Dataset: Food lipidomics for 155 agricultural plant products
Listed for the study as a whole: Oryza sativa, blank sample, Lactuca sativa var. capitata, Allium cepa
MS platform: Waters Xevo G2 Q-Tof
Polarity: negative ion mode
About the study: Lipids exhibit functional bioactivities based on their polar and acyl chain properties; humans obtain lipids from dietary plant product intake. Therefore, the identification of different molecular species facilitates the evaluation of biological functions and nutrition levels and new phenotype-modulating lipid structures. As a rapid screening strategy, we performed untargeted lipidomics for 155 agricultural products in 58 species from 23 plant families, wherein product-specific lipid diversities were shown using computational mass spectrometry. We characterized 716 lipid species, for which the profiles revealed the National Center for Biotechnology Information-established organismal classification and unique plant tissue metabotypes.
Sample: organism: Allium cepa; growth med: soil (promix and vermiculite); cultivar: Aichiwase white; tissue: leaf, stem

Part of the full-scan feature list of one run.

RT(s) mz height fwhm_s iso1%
430 1451.960 2.3e2 3 -
430 144.881 4.5e2 3 -
430 221.848 2.4e2 2 -
430 485.288 2.2e2 3 -
430 1469.938 5.6e2 8 -
430 691.435 5.4e2 2 -
430 219.843 3.9e2 2 -
430 842.596 3.1e2 2 -
430 791.399 2.8e2 2 -
430 723.465 3.7e2 2 -
430 947.788 3.7e2 3 -
430 937.514 3.4e2 2 -
430 851.708 3.1e2 2 -
430 872.630 2.4e2 2 -
431 870.619 7.6e2 4 -
431 670.465 6.4e2 2 -
431 1545.923 2.8e2 4 -
431 948.782 3.8e2 2 50
431 124.050 3.0e2 1 -
431 672.478 8.1e2 4 -
431 101.939 2.7e2 3 -
431 169.877 2.1e2 2 -
431 802.558 3.0e2 2 -
432 1470.953 5.3e2 7 -
432 157.930 3.4e2 1 -
432 123.062 2.3e2 1 -
433 696.474 5.9e2 3 -
433 101.932 5.5e2 3 -
433 818.589 3.2e2 2 -
433 134.893 3.3e2 1 -
433 121.036 2.5e2 2 -
433 324.710 2.4e2 3 -
433 1422.971 4.8e2 1 -
433 994.811 2.3e2 2 -
434 1450.975 5.8e2 5 -
434 853.739 4.3e2 2 -
434 942.756 3.1e2 1 -
434 818.599 2.6e2 3 -
434 219.851 2.5e2 2 -
434 694.449 2.3e2 2 -
434 199.804 4.4e2 3 -
435 871.619 4.8e2 6 -
435 144.882 4.7e2 4 -
435 122.037 2.2e2 1 -
435 322.717 5.0e2 2 -
435 320.716 3.3e2 3 -
435 942.744 3.6e2 3 -
435 159.977 2.7e2 6 -
435 670.463 2.2e2 2 -
435 219.845 5.5e2 2 -
435 485.284 2.2e2 2 -
436 669.451 6.8e2 7 -
436 123.056 8.4e2 2 -
436 843.580 3.4e2 2 -
436 106.039 2.9e2 2 -
436 430.636 4.3e2 2 -
436 941.734 2.6e2 4 -
436 1443.943 2.1e2 2 -
436 827.566 5.2e2 3 -
437 672.472 6.2e2 5 -
437 1421.957 2.8e2 3 -
437 753.633 2.1e2 3 -
437 124.055 5.3e2 2 -
437 803.577 2.2e2 2 -
437 1425.965 2.2e2 2 -
438 322.708 3.6e2 2 -
438 1547.943 3.0e2 3 -
438 187.942 2.4e2 3 -
438 1089.870 6.6e2 5 -
438 533.523 4.6e2 2 -
438 1470.961 3.0e2 3 54
438 1569.920 2.6e2 2 -
438 127.047 2.5e2 3 -
439 1423.956 6.2e2 1 -
439 1545.920 4.1e2 2 -
439 1088.856 8.4e2 5 -
439 195.810 5.4e2 7 -
439 696.470 5.1e2 3 -
439 951.509 2.6e2 3 -
439 871.618 6.0e2 1 -
439 691.449 4.0e2 1 -
439 1425.947 2.1e2 3 -
440 199.808 7.0e2 2 -
440 286.756 2.8e2 3 -
440 993.811 2.6e2 2 -
440 101.933 4.6e2 3 -
440 697.484 4.4e2 3 -
440 106.039 3.6e2 3 -
440 724.681 5.2e2 3 -
440 1090.887 2.3e2 1 -
440 1424.953 4.7e2 5 -
440 613.488 4.6e2 2 -
440 1545.879 2.1e2 3 -
441 937.521 3.1e2 2 -
441 870.622 6.0e2 8 -
441 159.974 2.8e2 2 -
441 324.711 2.4e2 3 -
441 261.898 2.2e2 4 -
441 144.881 5.6e2 5 -
441 693.458 4.6e2 2 -
441 187.941 2.2e2 2 -
441 1545.936 2.8e2 2 -
442 1423.964 6.9e2 6 -
442 669.449 7.3e2 5 -
442 725.687 2.3e2 1 -
442 144.925 3.9e2 2 -
442 951.528 2.2e2 2 -
443 199.802 3.8e2 4 -
443 123.056 2.3e2 4 -
443 696.463 3.4e2 3 -
443 257.816 3.1e2 2 -
443 697.480 2.3e2 2 -
443 769.416 2.0e2 3 -
443 221.843 3.2e2 6 -
443 320.716 3.0e2 6 -
443 124.054 2.9e2 1 -
443 187.945 2.2e2 2 -
444 134.034 2.6e2 3 -
444 124.049 2.0e2 2 -
444 159.975 5.4e2 2 -
444 1471.958 3.2e2 2 -
445 695.463 7.0e2 1 -
445 611.544 4.6e2 3 -
445 952.521 2.1e2 3 -
445 611.535 5.2e2 4 55
445 947.775 4.4e2 2 -
445 842.588 4.3e2 2 -
445 1469.940 2.3e2 2 -
445 162.838 2.0e2 2 -
445 587.467 4.4e2 2 -
446 1424.937 2.3e2 3 -
446 134.893 2.2e2 2 -
446 673.467 2.4e2 2 -
446 947.786 7.1e2 1 -
446 669.456 4.6e2 3 -
446 693.429 3.4e2 1 -
446 951.504 2.8e2 2 -
446 843.599 2.2e2 2 -
446 631.608 5.8e2 3 -
446 219.845 5.3e2 3 -
447 1424.967 3.4e2 6 -
447 106.040 3.0e2 1 -
447 948.802 2.7e2 4 -
447 297.862 2.5e2 3 -
447 199.807 7.8e2 2 -
447 136.051 5.3e2 2 -
447 123.053 4.6e2 2 -
448 124.050 3.8e2 1 -
448 320.722 3.4e2 2 -
448 1469.932 2.4e2 2 -
448 139.006 2.2e2 2 -
448 911.748 3.9e2 2 -
448 322.712 3.9e2 3 -
448 991.803 2.6e2 3 -
448 697.498 3.9e2 2 -
449 946.776 3.0e2 4 -
449 134.037 2.5e2 4 -
449 724.485 2.3e2 2 -
449 1423.955 8.0e2 2 -
449 663.634 4.5e2 4 -
450 627.578 4.9e2 2 -
450 144.881 4.3e2 5 -
450 121.042 3.4e2 1 -
450 938.538 4.5e2 4 -
450 257.822 3.7e2 2 -
450 137.032 2.8e2 1 -
451 1011.801 2.7e2 4 -
451 802.570 2.6e2 3 -
451 263.898 2.2e2 3 -
451 975.814 7.7e2 3 -
451 670.444 6.8e2 1 -
451 485.281 3.9e2 2 -
451 933.729 3.9e2 4 69
451 144.924 2.8e2 2 -
451 945.776 2.6e2 3 -
451 842.592 5.9e2 4 -
451 951.508 3.9e2 2 -
451 1012.792 2.3e2 4 -
451 1470.937 2.3e2 2 -
452 199.805 4.4e2 7 -
452 1425.976 2.4e2 1 -
452 870.611 7.5e2 2 -
452 698.486 4.0e2 1 -
452 826.563 2.5e2 2 -
452 106.044 3.0e2 6 -
452 937.530 8.2e2 8 -
452 221.841 4.4e2 3 -
452 169.875 2.5e2 2 -
453 1039.800 2.3e2 2 -
453 1453.994 3.6e2 3 -
453 1090.879 3.4e2 3 -
453 255.821 2.8e2 2 -
453 664.634 2.7e2 4 -
453 691.426 2.3e2 1 -
453 990.791 2.1e2 3 -
453 669.448 8.4e2 6 -
453 952.526 3.8e2 3 -
453 977.842 5.6e2 2 -
453 1011.781 4.3e2 2 -
453 694.440 2.5e2 3 -
